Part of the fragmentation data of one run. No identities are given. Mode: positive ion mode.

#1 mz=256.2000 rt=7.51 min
m/z,Intensity
99.110,0.12
110.085,0.07
117.079,0.06
125.089,0.05
127.106,0.07
152.131,0.23
156.100,0.08
158.105,0.08
165.139,0.07
167.140,0.22
168.173,0.06
169.163,0.54
180.125,0.06
193.088,0.06
195.143,0.56
196.147,0.10
197.159,1.00
198.171,0.09
209.181,0.07
228.181,0.06
238.174,0.06
239.185,0.06
240.126,0.07
254.199,0.05

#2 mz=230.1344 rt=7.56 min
m/z,Intensity
95.041,0.07
95.078,0.12
96.094,0.17
97.097,0.07
113.093,0.08
114.071,0.09
115.100,0.14
116.086,0.07
120.105,0.08
123.110,0.09
128.084,0.10
131.955,0.08
137.121,0.07
138.072,0.09
139.107,0.25
141.089,0.11
141.130,0.10
149.956,0.09
159.101,0.21
184.138,1.00
184.984,0.10
185.140,0.12
186.968,0.07
202.999,0.14
203.999,0.09
212.135,0.18
212.987,0.08
215.073,0.09

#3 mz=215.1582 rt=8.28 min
m/z,Intensity
107.077,0.04
109.093,0.06
111.063,0.04
114.074,0.04
116.086,0.05
121.095,0.04
125.092,1.00
126.093,0.04
127.111,0.04
133.093,0.04
136.067,0.04
136.899,0.06
153.090,0.10
157.098,0.04
158.101,0.06
158.125,0.04
159.126,0.04
166.126,0.04
167.132,0.04
170.089,0.04
173.135,0.11
192.135,0.03
195.133,0.04
195.153,0.04
197.200,0.04
198.143,0.03
208.082,0.04
208.819,0.04

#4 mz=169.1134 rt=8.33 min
m/z,Intensity
96.096,0.96
98.077,1.00
104.077,0.14
109.096,0.12
110.078,0.16
112.131,0.14
113.127,0.21
123.110,0.14
124.126,0.10
125.087,0.10
126.107,0.10
129.049,0.11
131.973,0.09
139.106,0.16
141.128,0.60
142.085,0.09
151.048,0.11
151.103,0.10
152.097,0.18
154.083,0.10
155.103,0.08

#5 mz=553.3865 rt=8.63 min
m/z,Intensity
97.043,0.14
110.087,0.10
120.099,0.21
129.124,0.11
130.071,0.09
136.094,0.11
155.107,0.15
156.103,0.13
169.160,0.16
183.177,0.24
197.163,0.12
209.123,0.10
211.178,0.26
212.138,0.30
217.168,0.13
227.142,0.08
229.192,1.00
245.155,0.13
252.177,0.07
263.181,0.13
279.192,0.08
308.210,0.09
309.202,0.20
325.242,0.18
343.251,0.14
344.230,0.10
440.325,0.25
441.315,0.11

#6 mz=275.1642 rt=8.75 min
m/z,Intensity
105.086,0.04
117.076,0.05
119.098,0.04
120.100,1.00
121.106,0.10
123.065,0.04
130.083,0.07
131.072,0.05
132.101,0.64
133.106,0.10
136.131,0.05
150.114,0.12
156.046,0.04
158.082,0.06
158.119,0.09
162.121,0.04
170.093,0.04
176.105,0.04
177.922,0.04
178.111,0.15
186.122,0.20
201.187,0.04
203.150,0.07
229.162,0.05
230.184,0.05
231.149,0.22
240.057,0.04
259.149,0.09

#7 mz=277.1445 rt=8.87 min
m/z,Intensity
103.072,0.06
120.100,1.00
121.104,0.11
131.072,0.03
149.085,0.02
152.129,0.02
153.089,0.03
158.086,0.03
158.129,0.03
166.115,0.05
168.110,0.06
170.096,0.03
175.114,0.04
177.057,0.02
185.098,0.02
185.136,0.14
186.122,0.17
187.124,0.06
200.115,0.03
222.182,0.02
231.151,0.35
232.154,0.05
233.135,0.02
259.149,0.02
261.169,0.05

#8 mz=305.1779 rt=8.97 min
m/z,Intensity
97.044,0.06
107.053,0.05
110.051,0.09
112.094,1.00
128.089,0.05
130.069,0.11
134.122,0.18
135.055,0.08
136.083,0.46
144.103,0.10
146.117,0.09
147.098,0.08
152.082,0.67
153.057,0.05
153.073,0.06
158.118,0.06
158.145,0.07
162.117,0.11
183.183,0.07
199.122,0.07
203.110,0.07
208.131,0.27
209.132,0.10
213.171,0.05
226.120,0.05
250.139,0.09
257.162,0.05
259.186,0.14

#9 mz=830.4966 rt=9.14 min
m/z,Intensity
136.084,0.12
184.137,0.09
201.156,0.07
212.138,0.62
213.118,0.04
229.161,0.07
229.192,0.87
230.151,0.03
230.196,0.11
244.173,0.07
266.153,0.04
309.200,0.06
327.203,0.07
337.196,0.04
343.254,0.08
348.129,0.13
355.198,0.04
373.222,0.04
422.310,0.03
423.299,0.05
440.324,1.00
441.322,0.16
491.293,0.15
492.294,0.11
518.346,0.08
566.356,0.06
668.469,0.06
794.529,0.04

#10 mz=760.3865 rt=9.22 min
m/z,Intensity
136.086,0.22
183.179,0.16
203.137,1.00
204.143,0.09
213.120,0.96
214.128,0.08
215.168,0.09
227.103,0.08
229.193,0.29
230.151,0.11
244.170,0.09
274.187,0.17
284.172,0.41
285.170,0.13
348.125,0.22
433.268,0.08
439.366,0.09
475.258,0.08
486.300,0.30
487.259,0.37
487.311,0.10
488.265,0.09
518.342,0.10
558.307,0.09
559.316,0.10
716.522,0.09
756.497,0.09
757.539,0.09

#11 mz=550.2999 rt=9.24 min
m/z,Intensity
136.098,1.00
137.103,0.17
155.106,0.23
169.161,0.20
188.100,0.11
189.117,0.09
197.162,0.17
205.131,0.12
211.143,0.10
211.177,0.11
213.121,0.23
223.147,0.63
224.143,0.11
225.170,0.11
227.147,0.10
229.193,0.27
230.150,0.20
239.142,0.29
254.194,0.10
277.169,0.12
294.192,0.14
311.181,0.10
312.207,0.18
429.280,0.11
453.238,0.10
484.254,0.09
548.361,0.14
550.302,0.15

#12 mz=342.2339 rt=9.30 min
m/z,Intensity
112.054,0.05
116.088,0.06
118.105,0.10
120.100,0.05
126.076,0.05
129.085,0.13
132.125,0.11
138.114,0.32
155.141,0.17
168.131,0.05
169.166,0.10
175.109,0.05
176.047,0.05
177.087,0.05
181.122,0.11
182.214,0.06
183.059,0.05
183.143,1.00
184.143,0.12
197.160,0.67
209.134,0.17
211.184,0.19
222.122,0.06
225.130,0.05
225.159,0.08
238.118,0.06
251.162,0.06
297.274,0.05

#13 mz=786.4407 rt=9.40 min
m/z,Intensity
169.125,0.02
183.181,0.03
185.123,0.03
213.123,0.50
214.128,0.07
229.192,1.00
230.196,0.12
231.194,0.02
238.159,0.03
247.151,0.04
256.173,0.03
284.171,0.29
285.177,0.05
300.242,0.06
372.219,0.03
381.239,0.02
487.264,0.27
488.264,0.07
494.343,0.03
512.356,0.14
513.358,0.04
530.313,0.04
558.313,0.12
559.309,0.05

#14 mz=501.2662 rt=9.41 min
m/z,Intensity
102.073,0.33
120.098,0.09
130.071,0.31
131.076,0.08
142.090,0.07
143.138,0.07
148.083,0.43
150.089,0.07
153.124,0.07
159.126,0.08
162.124,0.08
180.134,0.07
183.093,0.07
183.179,0.09
195.108,0.16
197.161,1.00
198.161,0.28
213.115,0.16
225.160,0.36
241.123,0.67
242.133,0.08
245.132,0.11
259.134,0.87
259.167,0.13
260.142,0.13
277.150,0.09
309.212,0.08
354.224,0.12

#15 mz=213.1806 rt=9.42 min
m/z,Intensity
96.061,0.02
98.111,0.05
100.090,0.07
101.049,0.03
109.083,0.02
110.115,0.03
112.091,0.04
113.056,0.10
114.067,0.02
114.110,0.22
123.136,0.06
129.119,0.02
130.094,0.02
140.167,1.00
141.171,0.13
150.144,0.02
154.094,0.05
154.114,0.03
167.089,0.03
167.171,0.04
168.120,0.02
168.167,0.21
170.115,0.03
170.135,0.03
183.180,0.03
185.090,0.03
185.195,0.11
187.155,0.02

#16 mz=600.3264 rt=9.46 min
m/z,Intensity
102.072,0.51
129.088,0.07
150.083,0.21
169.163,0.07
181.128,0.44
183.180,0.06
187.103,0.05
191.108,0.07
197.163,0.87
198.165,0.10
209.127,0.71
210.134,0.07
215.176,0.57
216.182,0.06
229.193,0.36
243.176,0.12
247.154,0.08
263.190,0.18
279.181,0.17
310.193,0.24
317.163,0.06
338.192,1.00
339.195,0.21
378.265,0.11
406.277,0.05
423.295,0.40
424.299,0.09
451.301,0.21

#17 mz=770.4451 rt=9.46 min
m/z,Intensity
136.074,0.14
183.172,0.15
199.139,0.30
217.170,0.75
227.140,0.40
229.164,0.14
239.146,0.14
245.155,0.94
246.153,0.19
247.172,0.15
280.178,0.45
286.188,0.15
301.202,0.12
302.151,0.12
309.193,0.15
326.234,0.19
344.236,1.00
379.258,0.24
395.212,0.13
412.186,0.12
427.280,0.18
489.321,0.18
491.317,0.13
492.312,0.14
493.346,0.12
544.334,0.14
611.256,0.12
766.544,0.14

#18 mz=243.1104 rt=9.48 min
m/z,Intensity
113.126,0.18
120.094,0.09
122.079,0.10
123.078,0.06
124.137,0.07
130.084,0.12
137.097,0.06
145.097,0.28
154.102,0.16
157.083,0.11
169.158,0.10
170.097,0.22
171.099,0.08
171.122,0.08
172.116,0.67
173.118,0.13
190.135,0.08
197.160,0.13
198.097,0.85
199.107,0.12
199.143,0.06
200.117,0.19
216.113,1.00
217.123,0.17
223.147,0.08
225.117,0.08
227.071,0.11
241.158,0.16

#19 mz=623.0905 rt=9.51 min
m/z,Intensity
245.980,0.05
289.991,0.07
290.978,0.05
330.020,0.04
332.010,0.13
334.007,0.04
350.022,0.05
352.022,0.09
374.027,0.05
394.038,0.22
414.049,0.16
416.045,0.10
456.067,0.19
458.059,0.06
476.076,0.21
478.071,0.41
479.072,0.05
540.098,1.00
541.099,0.13
558.112,0.31
559.118,0.04

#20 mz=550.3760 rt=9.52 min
m/z,Intensity
112.093,0.04
116.090,0.07
126.075,0.04
136.098,0.09
170.093,0.04
181.129,0.07
183.179,0.24
184.179,0.04
193.094,0.05
195.151,0.05
197.161,0.14
211.176,0.14
225.163,0.06
229.193,1.00
230.198,0.11
239.180,0.09
277.113,0.11
278.116,0.06
287.153,0.04
288.131,0.04
322.231,0.26
323.145,0.05
323.218,0.04
326.263,0.90
327.265,0.23
338.277,0.05
407.332,0.06
435.353,0.04

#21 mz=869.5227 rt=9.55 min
m/z,Intensity
136.095,0.04
155.116,0.03
173.112,0.04
199.145,0.09
217.168,0.26
218.173,0.05
227.139,0.22
229.158,0.07
245.171,0.08
247.172,0.07
263.184,0.03
284.176,0.04
326.228,0.08
339.145,0.03
344.241,1.00
345.245,0.10
351.264,0.05
379.259,0.13
471.302,0.08
491.338,0.05
498.354,0.18
499.364,0.03
526.360,0.13
588.404,0.24
589.411,0.07
611.400,0.03
659.468,0.03
663.434,0.03

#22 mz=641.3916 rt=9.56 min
m/z,Intensity
120.100,0.30
126.079,0.05
181.131,0.12
183.179,1.00
184.182,0.14
189.155,0.12
209.130,0.12
211.179,0.21
217.169,0.17
229.193,0.15
245.169,0.15
266.166,0.05
286.223,0.46
287.234,0.05
330.275,0.32
331.280,0.04
356.220,0.08
358.278,0.05
385.260,0.05
425.291,0.11
426.305,0.05
433.329,0.10
453.293,0.07
525.322,0.06
538.392,0.13
539.388,0.06
566.395,0.06
639.370,0.05

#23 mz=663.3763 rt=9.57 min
m/z,Intensity
120.100,0.29
152.078,0.46
159.133,0.29
173.152,0.30
173.172,0.25
185.197,0.24
191.172,0.32
214.140,0.25
224.118,0.36
231.155,0.24
245.149,0.32
267.142,0.29
283.179,0.24
286.188,0.29
303.177,0.26
380.282,0.30
382.268,0.29
387.220,0.31
396.223,0.35
400.266,0.24
455.300,0.29
494.289,0.36
550.325,0.39
560.381,1.00
605.695,0.24
606.394,0.65
643.821,0.24
661.440,0.38

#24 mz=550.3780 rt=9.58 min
m/z,Intensity
120.099,0.15
129.124,0.12
136.100,0.14
147.100,0.15
181.130,0.11
183.140,0.11
183.178,0.71
185.189,0.26
187.110,0.14
189.112,0.16
197.162,0.41
209.128,0.15
211.179,0.23
226.151,0.12
227.141,0.14
229.192,1.00
231.153,0.15
259.131,0.11
274.168,0.11
277.119,0.11
281.993,0.10
295.210,0.26
322.233,0.74
323.225,0.11
326.268,0.51
327.268,0.13
343.216,0.13
550.378,0.13

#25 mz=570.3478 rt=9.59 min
m/z,Intensity
98.077,0.03
126.078,0.03
136.084,0.15
166.114,0.02
183.143,0.09
189.122,0.02
195.144,0.04
211.145,0.02
225.158,0.06
227.105,0.03
263.183,1.00
264.187,0.17
308.214,0.06
314.231,0.02
360.253,0.90
361.256,0.18
362.253,0.03

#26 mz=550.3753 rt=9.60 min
m/z,Intensity
119.068,0.08
136.097,0.10
146.118,0.07
167.144,0.10
174.088,0.12
183.179,0.54
184.184,0.10
197.127,0.09
197.163,0.22
199.154,0.07
211.177,0.12
212.190,0.10
215.172,0.08
225.160,0.12
229.195,1.00
239.182,0.20
243.100,0.07
251.189,0.07
280.714,0.07
281.203,0.09
295.206,0.13
303.143,0.10
322.230,0.33
326.269,0.13
337.220,0.07
506.434,0.07
523.329,0.09
532.296,0.10

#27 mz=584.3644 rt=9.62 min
m/z,Intensity
111.101,0.08
120.100,0.12
152.080,0.10
174.100,0.10
181.127,0.13
183.177,0.20
184.184,0.11
185.191,0.10
191.110,0.08
217.170,0.11
225.159,0.08
229.162,0.11
229.196,1.00
230.198,0.10
235.151,0.10
245.168,0.14
261.164,0.09
265.150,0.11
269.140,0.10
326.269,0.17
327.184,0.13
360.252,0.16
376.290,0.14
377.286,0.09
385.171,0.13
427.326,0.12
558.106,0.17
582.350,0.11

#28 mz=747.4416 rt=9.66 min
m/z,Intensity
116.090,0.10
120.097,0.09
136.098,0.06
147.101,0.07
148.085,0.06
183.176,0.09
226.160,0.07
229.193,0.07
233.166,1.00
234.170,0.16
245.119,0.06
256.171,0.07
261.168,0.47
262.169,0.08
279.181,0.08
280.197,0.06
341.247,0.07
344.245,0.10
372.258,0.08
376.252,0.29
377.248,0.08
385.287,0.07
406.302,0.07
421.319,0.08
469.320,0.14
470.328,0.06
604.416,0.07
632.404,0.09

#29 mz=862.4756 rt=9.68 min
m/z,Intensity
166.114,0.07
169.161,0.24
197.161,0.15
198.162,0.02
209.128,0.06
263.182,1.00
264.184,0.13
265.192,0.02
298.223,0.06
326.226,0.60
327.229,0.12
372.218,0.34
373.224,0.05
374.236,0.08
392.243,0.05
443.303,0.27
444.309,0.06
471.301,0.32
472.308,0.06
570.391,0.03
572.367,0.03
588.403,0.19
589.405,0.03
600.369,0.20
601.377,0.06

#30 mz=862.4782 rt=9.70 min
m/z,Intensity
136.088,0.02
166.116,0.07
169.162,0.23
170.166,0.03
181.129,0.02
197.163,0.09
209.128,0.06
263.183,1.00
264.188,0.11
298.228,0.05
326.226,0.55
327.229,0.05
372.217,0.27
373.222,0.06
374.236,0.04
392.251,0.05
423.302,0.02
443.306,0.16
444.309,0.07
471.306,0.16
472.307,0.07
473.306,0.02
572.366,0.02
588.403,0.10
589.406,0.05
600.370,0.17
601.370,0.06

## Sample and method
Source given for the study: Colostethus panamansis
Acquired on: maXis
Extract: ethyl acetate
Setting: dorsal skin
Medium: R2A broth
Data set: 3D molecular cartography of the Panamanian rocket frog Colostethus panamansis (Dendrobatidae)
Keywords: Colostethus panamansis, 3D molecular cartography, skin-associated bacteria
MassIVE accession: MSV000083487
